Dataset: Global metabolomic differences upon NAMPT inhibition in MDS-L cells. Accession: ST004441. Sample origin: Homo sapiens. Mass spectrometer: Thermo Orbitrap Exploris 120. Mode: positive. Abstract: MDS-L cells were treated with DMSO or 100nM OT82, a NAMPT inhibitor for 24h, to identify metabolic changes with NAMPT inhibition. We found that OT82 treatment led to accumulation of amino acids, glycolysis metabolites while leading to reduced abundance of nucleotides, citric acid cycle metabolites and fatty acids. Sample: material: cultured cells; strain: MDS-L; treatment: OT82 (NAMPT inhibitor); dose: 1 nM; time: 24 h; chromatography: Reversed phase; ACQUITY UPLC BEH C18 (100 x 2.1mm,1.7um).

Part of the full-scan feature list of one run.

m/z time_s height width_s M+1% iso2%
155.107 111 9.7e4 8 - -
109.515 111 9.6e4 3 - -
194.115 112 3.9e5 2 - -
172.133 112 2.5e5 2 - -
108.518 112 1.9e5 10 - -
90.008 112 1.7e5 3 - -
87.004 112 1.1e5 3 - -
375.099 112 2.3e5 2 - -
496.340 112 1.4e5 5 - -
102.055 112 1.3e5 5 - -
330.163 112 1.0e5 8 - -
172.977 112 7.8e4 10 - -
361.222 112 2.1e5 14 - -
132.102 112 1.6e5 11 - -
303.058 112 9.2e4 6 - -
137.133 113 4.4e5 3 - -
109.101 113 4.2e5 2 - -
251.185 113 2.9e5 2 - -
167.107 113 2.0e5 5 - -
77.999 113 1.9e5 14 - -
265.105 113 1.6e5 4 - -
271.115 113 1.3e5 4 - -
311.146 113 1.2e5 4 - -
81.070 113 1.1e5 2 - -
120.526 113 7.3e4 7 - -
260.149 113 6.6e4 2 - -
128.071 113 6.5e4 5 - -
207.099 113 2.0e5 4 - -
90.008 113 1.9e5 2 - -
284.058 113 1.2e5 1 - -
235.094 113 8.4e4 6 - -
139.075 113 6.6e4 2 - -
360.751 113 2.5e5 2 51 -
229.144 113 9.9e4 1 - -
99.014 113 3.9e5 15 - -
198.149 113 3.3e5 1 - -
238.141 113 2.5e5 1 - -
216.159 113 1.8e5 1 - -
177.164 113 9.3e4 1 - -
181.988 113 8.3e4 8 - -
78.999 113 8.0e4 8 - -
343.173 113 7.5e4 4 - -
344.215 113 7.4e4 9 - -
136.062 113 6.7e4 10 - -
223.130 114 3.4e5 2 - -
262.238 114 2.9e5 1 - -
334.186 114 1.9e5 2 - -
183.138 114 1.2e5 4 - -
158.190 114 1.2e5 1 - -
184.485 114 1.0e5 7 - -
362.217 114 7.5e4 3 - -
141.091 114 7.1e4 11 - -
879.518 114 7.0e4 4 - -
113.060 114 6.2e4 3 - -
201.112 114 5.8e4 5 - -
181.086 114 4.9e4 3 - -
456.126 114 4.2e5 2 24 -
88.509 114 2.3e5 17 - -
299.149 114 1.5e5 5 - -
203.085 114 1.4e5 1 - -
187.096 114 1.0e5 5 - -
291.120 114 7.9e4 6 - -
223.094 114 6.6e4 1 - -
182.962 114 5.8e4 4 - -
255.232 114 3.8e4 2 - -
260.222 114 2.8e5 2 - -
244.227 114 2.0e5 1 - -
267.156 114 1.8e5 3 - -
119.528 114 1.5e5 9 - -
313.163 114 9.1e4 4 - -
277.105 114 8.1e4 3 - -
239.128 114 7.3e4 8 - -
153.055 114 5.8e4 2 - -
181.996 114 5.6e4 4 - -
91.505 114 4.7e5 13 - -
345.227 114 1.6e5 1 - -
293.136 114 1.3e5 7 - -
243.121 114 1.2e5 3 - -
133.975 114 1.2e5 9 - -
199.169 114 8.2e4 4 - -
121.023 114 6.8e4 7 - -
387.200 114 5.3e4 2 - -
530.325 114 5.2e4 3 - -
137.988 114 4.9e4 2 - -
176.952 114 4.7e4 6 - -
139.112 114 4.7e4 2 - -
229.141 115 5.0e5 3 - -
158.986 115 3.5e5 11 - -
117.960 115 3.3e5 10 - -
279.120 115 2.4e5 3 - -
876.519 115 2.1e5 6 - -
274.165 115 1.3e5 2 - -
302.196 115 9.6e4 4 - -
405.239 115 9.1e4 12 - -
155.993 115 8.7e4 8 - -
105.520 115 5.3e4 4 - -
882.916 115 4.8e4 1 - -
271.227 115 4.8e4 3 - -
167.013 115 4.2e4 2 - -
131.974 115 3.2e5 14 - -
171.101 115 1.6e5 2 - -
309.227 115 1.0e5 1 - -
154.967 115 8.1e4 10 - -
91.009 115 8.1e4 8 - -
149.988 115 6.0e4 7 - -
208.131 115 5.4e4 1 - -
351.142 115 5.4e4 4 - -
167.055 115 3.9e4 1 - -
96.515 115 3.9e4 2 - -
876.319 115 3.6e5 5 - -
331.209 115 1.9e5 2 - -
174.957 115 1.8e5 10 - -
107.071 115 1.4e5 2 - -
101.012 115 7.5e4 2 - -
309.131 115 7.3e4 5 - -
879.317 115 6.7e4 4 - -
882.516 115 6.7e4 5 - -
185.997 115 6.0e4 4 - -
354.932 115 5.5e4 2 - -
165.091 115 5.3e4 4 - -
172.006 115 4.6e4 3 - -
150.996 115 3.5e4 2 - -
186.981 116 3.5e5 14 - -
195.993 116 2.7e5 17 - -
279.156 116 2.0e5 5 - -
315.264 116 1.4e5 1 - -
140.996 116 1.3e5 11 - -
128.115 116 8.3e4 1 - -
128.107 116 5.6e4 4 - -
281.172 116 5.1e4 2 - -
140.962 116 5.0e4 4 - -
90.008 116 2.2e5 2 - -
199.094 116 1.7e5 2 - -
502.293 116 1.3e5 12 - -
177.127 116 6.9e4 3 - -
142.991 116 6.1e4 9 - -
223.133 116 5.8e4 2 - -
127.075 116 5.5e4 5 - -
348.202 116 5.4e4 2 - -
363.142 116 4.4e4 2 - -
212.165 116 5.0e5 1 - -
544.340 116 2.8e5 3 33 -
252.157 116 2.5e5 1 - -
257.136 116 2.2e5 2 - -
239.089 116 1.6e5 3 - -
875.717 116 1.5e5 6 - -
876.719 116 1.3e5 6 - -
269.139 116 1.2e5 5 - -
181.122 116 1.2e5 10 - -
237.146 116 5.9e4 4 - -
347.147 116 4.6e4 2 - -
172.956 116 2.8e5 14 - -
367.209 116 2.4e5 2 - -
353.157 116 2.4e5 3 20 -
303.120 116 1.7e5 2 - -
211.169 116 1.6e5 2 - -
207.159 116 1.3e5 4 - -
327.217 116 1.2e5 2 - -
882.315 116 1.1e5 2 - -
143.959 116 9.9e4 11 - -
209.117 116 9.7e4 4 - -
283.153 116 9.2e4 5 - -
371.241 116 6.5e4 2 - -
188.979 116 5.7e4 11 - -
327.142 116 5.6e4 2 - -
181.014 116 5.0e4 2 - -
133.033 116 4.8e4 6 - -
406.748 116 4.4e4 2 - -
141.127 116 4.3e4 2 - -
879.717 116 3.7e4 2 - -
249.110 117 1.2e5 4 - -
267.120 117 1.1e5 5 - -
466.329 117 1.0e5 6 - -
365.157 117 9.5e4 5 - -
337.162 117 8.9e4 9 - -
264.157 117 6.9e4 1 - -
194.118 117 6.0e4 10 - -
207.138 117 5.8e4 9 - -
269.211 117 5.0e4 3 - -
395.168 117 4.6e4 3 - -
313.237 117 4.5e4 2 - -
238.907 117 4.1e4 2 - -
132.531 117 4.5e5 12 - -
233.078 117 3.9e5 2 - -
167.999 117 1.8e5 12 - -
365.193 117 1.1e5 14 - -
271.274 117 9.2e4 1 - -
401.761 117 8.7e4 11 - -
239.125 117 7.0e4 2 - -
270.064 117 6.8e4 2 - -
242.175 117 5.2e4 1 - -
158.964 117 5.0e4 2 - -
283.263 117 4.4e4 5 - -
179.064 117 4.1e4 3 - -
205.060 117 4.5e5 1 - -
875.917 117 3.9e5 6 23 -
876.118 117 3.4e5 7 - -
141.983 117 2.8e5 11 - -
90.008 117 2.1e5 3 - -
114.017 117 2.0e5 8 - -
